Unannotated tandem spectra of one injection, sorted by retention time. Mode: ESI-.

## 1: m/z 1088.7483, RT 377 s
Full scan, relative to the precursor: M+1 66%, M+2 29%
79.914 : 321; 101.072 : 372; 135.903 : 299;
143.118 : 545; 144.102 : 434; 155.081 : 697;
186.125 : 419; 197.129 : 999; 302.186 : 544;
320.982 : 311; 797.390 : 368; 1088.740 : 414

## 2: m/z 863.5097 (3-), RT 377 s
435.022 : 999

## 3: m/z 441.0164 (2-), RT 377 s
60.815 : 112; 62.192 : 56; 62.455 : 65;
73.170 : 60; 94.155 : 55; 96.959 : 57;
210.975 : 73; 215.667 : 335; 307.502 : 61;
344.634 : 63; 400.987 : 88; 441.017 : 999

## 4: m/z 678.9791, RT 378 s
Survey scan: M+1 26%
60.986 : 252; 166.992 : 999; 197.240 : 117;
385.918 : 126

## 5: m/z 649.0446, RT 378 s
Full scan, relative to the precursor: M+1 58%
53.025 : 135; 60.984 : 229; 60.988 : 170;
61.975 : 148; 78.881 : 140; 97.970 : 152;
212.238 : 144; 368.105 : 167; 435.025 : 291;
567.584 : 139; 649.049 : 999

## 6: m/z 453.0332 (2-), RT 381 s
60.693 : 96; 71.581 : 85; 143.010 : 233;
143.582 : 82; 151.555 : 84; 164.046 : 73;
167.502 : 75; 213.014 : 420; 217.442 : 287;
326.078 : 94; 361.737 : 96; 453.036 : 999

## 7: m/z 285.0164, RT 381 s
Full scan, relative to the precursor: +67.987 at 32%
178.992 : 86; 216.988 : 101; 218.922 : 90;
218.943 : 129; 244.984 : 201; 257.022 : 999;
264.989 : 275

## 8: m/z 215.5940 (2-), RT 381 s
57.582 : 161; 60.638 : 227; 81.996 : 133;
91.219 : 164; 125.872 : 999; 128.995 : 206;
134.696 : 190; 153.127 : 237; 157.862 : 218;
160.990 : 152; 166.992 : 481; 194.987 : 712;
195.006 : 189; 197.557 : 163; 218.345 : 186;
218.929 : 261

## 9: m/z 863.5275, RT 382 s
60.987 : 655; 81.935 : 376; 112.906 : 405;
213.014 : 999; 280.051 : 430; 302.189 : 804;
756.549 : 432

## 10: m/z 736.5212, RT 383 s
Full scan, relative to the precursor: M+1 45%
60.985 : 999; 89.921 : 472; 115.076 : 464;
122.892 : 417; 182.956 : 483; 350.985 : 516;
399.433 : 491; 464.262 : 503

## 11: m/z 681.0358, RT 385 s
289.868 : 575; 292.326 : 593; 302.232 : 652;
306.308 : 506; 681.027 : 999

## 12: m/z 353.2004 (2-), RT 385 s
55.577 : 45; 60.742 : 81; 96.959 : 364;
163.228 : 52; 201.549 : 57; 216.495 : 228;
266.986 : 83; 302.196 : 83; 353.201 : 999

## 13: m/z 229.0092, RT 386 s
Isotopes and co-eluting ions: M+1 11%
215.094 : 8; 229.009 : 999

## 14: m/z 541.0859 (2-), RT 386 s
57.900 : 114; 60.868 : 228; 85.943 : 120;
91.130 : 106; 93.507 : 96; 94.305 : 95;
94.397 : 148; 95.504 : 96; 119.968 : 119;
157.324 : 107; 213.014 : 599; 215.303 : 495;
215.328 : 252; 300.218 : 110; 381.352 : 129;
497.096 : 999; 497.173 : 190

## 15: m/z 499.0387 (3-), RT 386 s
151.802 : 63; 157.332 : 70; 213.015 : 99;
215.284 : 186; 215.309 : 208; 277.472 : 57;
345.340 : 59; 453.033 : 999; 458.991 : 92;
478.987 : 117; 1209.210 : 78; 1294.104 : 66

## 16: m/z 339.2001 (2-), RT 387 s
57.686 : 22; 60.730 : 24; 60.733 : 19;
65.305 : 20; 72.022 : 22; 82.879 : 23;
148.198 : 22; 183.011 : 107; 216.662 : 105;
216.743 : 25; 247.166 : 21; 290.986 : 27;
298.993 : 29; 318.981 : 46; 339.200 : 999

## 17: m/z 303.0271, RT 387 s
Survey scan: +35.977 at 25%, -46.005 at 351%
216.990 : 308; 217.153 : 507; 254.986 : 135;
256.117 : 135; 257.021 : 999; 262.993 : 137;
282.982 : 393

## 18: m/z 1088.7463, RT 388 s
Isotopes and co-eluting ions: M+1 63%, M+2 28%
155.082 : 706; 186.123 : 650; 187.908 : 472;
197.129 : 999; 278.987 : 450; 319.120 : 440;
738.317 : 481; 844.583 : 447; 1070.138 : 504

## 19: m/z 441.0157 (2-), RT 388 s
51.349 : 51; 58.766 : 61; 59.814 : 54;
60.815 : 122; 71.996 : 71; 96.958 : 67;
102.384 : 65; 125.921 : 68; 150.920 : 55;
160.301 : 62; 201.555 : 73; 215.660 : 195;
215.686 : 203; 258.144 : 62; 302.195 : 86;
441.017 : 999

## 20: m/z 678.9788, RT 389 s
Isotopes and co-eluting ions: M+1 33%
60.984 : 147; 60.987 : 176; 166.992 : 999;
245.798 : 142

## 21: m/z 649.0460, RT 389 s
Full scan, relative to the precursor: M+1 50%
59.053 : 129; 60.994 : 131; 60.997 : 160;
161.835 : 124; 163.994 : 124; 302.193 : 229;
427.013 : 130; 435.020 : 230; 649.046 : 999

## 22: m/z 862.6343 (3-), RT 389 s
183.606 : 520; 302.234 : 999; 435.022 : 574;
704.405 : 614; 2544.836 : 634

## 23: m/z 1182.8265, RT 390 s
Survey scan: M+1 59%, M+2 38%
155.081 : 849; 197.129 : 999; 596.479 : 943;
669.697 : 999; 706.194 : 852

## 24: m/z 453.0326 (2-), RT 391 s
50.690 : 101; 60.825 : 196; 64.821 : 99;
95.626 : 102; 98.670 : 105; 129.193 : 105;
143.010 : 322; 213.014 : 617; 215.575 : 457;
215.602 : 206; 216.829 : 128; 345.707 : 114;
408.817 : 103; 453.034 : 999

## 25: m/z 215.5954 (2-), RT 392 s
59.456 : 183; 109.182 : 194; 119.489 : 174;
122.667 : 191; 125.872 : 999; 125.940 : 193;
128.058 : 202; 128.995 : 289; 166.992 : 487;
194.987 : 942; 195.006 : 320; 218.926 : 306;
218.946 : 202; 225.554 : 183

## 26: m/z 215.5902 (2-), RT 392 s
50.990 : 173; 60.690 : 285; 60.693 : 230;
66.254 : 200; 85.007 : 189; 116.995 : 236;
122.893 : 251; 125.872 : 954; 128.995 : 269;
152.827 : 214; 157.863 : 294; 166.992 : 699;
194.987 : 999; 195.006 : 290; 217.453 : 395

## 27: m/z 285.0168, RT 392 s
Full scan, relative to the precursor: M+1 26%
135.998 : 64; 174.869 : 68; 216.989 : 131;
244.983 : 150; 257.021 : 999; 264.990 : 315

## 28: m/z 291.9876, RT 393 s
52.921 : 37; 166.088 : 45; 192.989 : 44;
228.001 : 76; 228.025 : 999; 291.987 : 959

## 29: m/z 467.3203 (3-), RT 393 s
128.763 : 39; 215.486 : 285; 216.063 : 42;
231.764 : 42; 426.984 : 73; 443.876 : 44;
446.993 : 50; 467.320 : 999

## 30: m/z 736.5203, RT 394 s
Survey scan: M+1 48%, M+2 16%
60.985 : 56; 60.988 : 67; 120.068 : 34;
156.879 : 42; 302.235 : 57; 420.412 : 37;
698.144 : 37; 736.520 : 999

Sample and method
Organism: Mus musculus
MS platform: Thermo Q Exactive HF-X Orbitrap
Strain: C57BL/6J
Genotype: wild type
Method: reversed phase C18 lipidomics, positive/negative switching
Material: liver
Extract: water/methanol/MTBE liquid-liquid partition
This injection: experimental factor(s): p53 +/+
Project: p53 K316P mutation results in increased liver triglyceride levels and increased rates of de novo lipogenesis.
